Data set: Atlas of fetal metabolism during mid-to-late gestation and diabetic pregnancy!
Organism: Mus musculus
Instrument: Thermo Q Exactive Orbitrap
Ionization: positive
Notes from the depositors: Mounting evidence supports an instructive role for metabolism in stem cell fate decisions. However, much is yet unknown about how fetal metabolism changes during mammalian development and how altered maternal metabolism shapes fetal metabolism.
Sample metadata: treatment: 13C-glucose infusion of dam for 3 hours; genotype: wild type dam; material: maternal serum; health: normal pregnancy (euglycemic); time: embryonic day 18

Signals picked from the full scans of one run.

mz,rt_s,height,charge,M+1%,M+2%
760.791,1002,2.3e5,-,-,-
853.791,1002,2.2e5,1,23,-
926.781,1002,2.0e5,1,28,-
517.863,1002,2.0e5,-,-,-
831.810,1002,1.9e5,-,-,-
506.872,1002,1.8e5,-,-,-
314.901,1002,1.8e5,-,-,-
696.818,1002,1.8e5,-,-,-
592.800,1002,1.8e5,-,-,-
782.773,1002,1.7e5,-,-,-
720.772,1002,1.7e5,-,-,-
70.316,1002,1.7e5,-,-,-
612.836,1002,1.7e5,-,-,-
622.356,1002,1.6e5,2,56,-
780.799,1002,1.5e5,-,-,-
633.346,1002,1.5e5,-,-,-
317.915,1002,1.3e5,-,-,-
915.791,1002,1.3e5,-,-,-
475.872,1002,1.3e5,-,-,-
79.647,1002,1.2e5,-,-,-
190.953,1002,1.2e5,-,-,-
580.365,1002,1.2e5,-,-,-
413.872,1002,1.2e5,-,-,-
658.772,1002,1.2e5,-,-,-
665.818,1002,1.2e5,-,-,-
186.956,1002,1.2e5,-,-,-
581.835,1002,1.1e5,-,-,-
759.320,1002,1.1e5,-,-,-
104.008,1002,1.1e5,-,-,-
591.355,1002,1.1e5,2,62,-
864.781,1002,1.1e5,-,-,-
801.311,1002,1.0e5,-,-,-
539.845,1002,1.0e5,-,-,-
77.204,1002,1.0e5,-,-,-
686.328,1002,1.0e5,-,-,-
455.863,1002,9.8e4,-,-,-
497.854,1002,8.6e4,-,-,-
748.328,1002,8.1e4,-,-,-
88.978,1002,8.0e4,-,-,-
379.915,1002,7.7e4,-,-,-
728.319,1002,7.6e4,-,-,-
812.302,1002,7.5e4,-,-,-
957.782,1002,6.9e4,-,-,-
927.284,1002,6.8e4,2,83,-
72.758,1002,6.8e4,-,-,-
86.536,1002,5.7e4,-,-,-
354.894,1002,5.4e4,-,-,-
718.801,1002,4.6e4,-,-,-
98.309,1002,4.5e4,-,-,-
875.772,1002,4.4e4,-,-,-
826.736,1002,3.9e4,-,-,-
802.780,1002,3.7e4,-,-,-
180.963,1002,3.6e4,-,-,-
74.229,1002,3.3e4,-,-,-
874.302,1002,3.1e4,-,-,-
378.878,1002,3.0e4,-,-,-
169.005,1005,3.2e5,-,-,-
128.971,1005,2.8e5,-,-,-
128.974,1005,2.6e5,-,-,-
168.967,1005,2.5e5,-,-,-
640.832,1005,2.2e5,-,-,-
598.841,1005,1.9e5,-,-,-
724.814,1005,1.8e5,-,-,-
128.933,1005,1.8e5,-,-,-
713.823,1005,1.8e5,-,-,-
235.013,1005,1.6e5,-,-,-
808.795,1005,1.3e5,-,-,-
234.953,1005,1.3e5,-,-,-
766.804,1005,1.2e5,-,-,-
609.832,1005,1.2e5,-,-,-
168.976,1005,1.1e5,-,-,-
948.761,1005,8.5e4,-,-,-
318.918,1005,7.9e4,-,-,-
168.915,1005,7.9e4,-,-,-
296.968,1005,7.3e4,-,-,-
168.962,1005,6.4e4,-,-,-
84.963,1005,5.4e4,-,-,-
250.932,1005,4.7e4,-,-,-
106.984,1005,4.2e4,-,-,-
710.819,1008,4.0e5,-,-,-
462.818,1008,3.3e5,-,-,-
670.801,1008,3.0e5,-,-,-
816.783,1008,2.9e5,-,-,-
900.765,1008,2.5e5,-,-,-
794.801,1008,2.2e5,-,-,-
524.819,1008,1.9e5,-,-,-
682.823,1008,1.9e5,-,-,-
629.841,1008,1.8e5,-,-,-
168.885,1008,1.7e5,-,-,-
754.782,1008,1.6e5,-,-,-
692.782,1008,1.6e5,-,-,-
608.800,1008,1.5e5,-,-,-
850.787,1008,1.3e5,-,-,-
693.814,1008,1.1e5,-,-,-
630.783,1008,1.0e5,-,-,-
128.941,1008,1.0e5,-,-,-
568.782,1008,9.6e4,-,-,-
567.841,1008,9.6e4,-,-,-
275.029,1008,8.0e4,-,-,-
206.943,1008,6.0e4,-,-,-
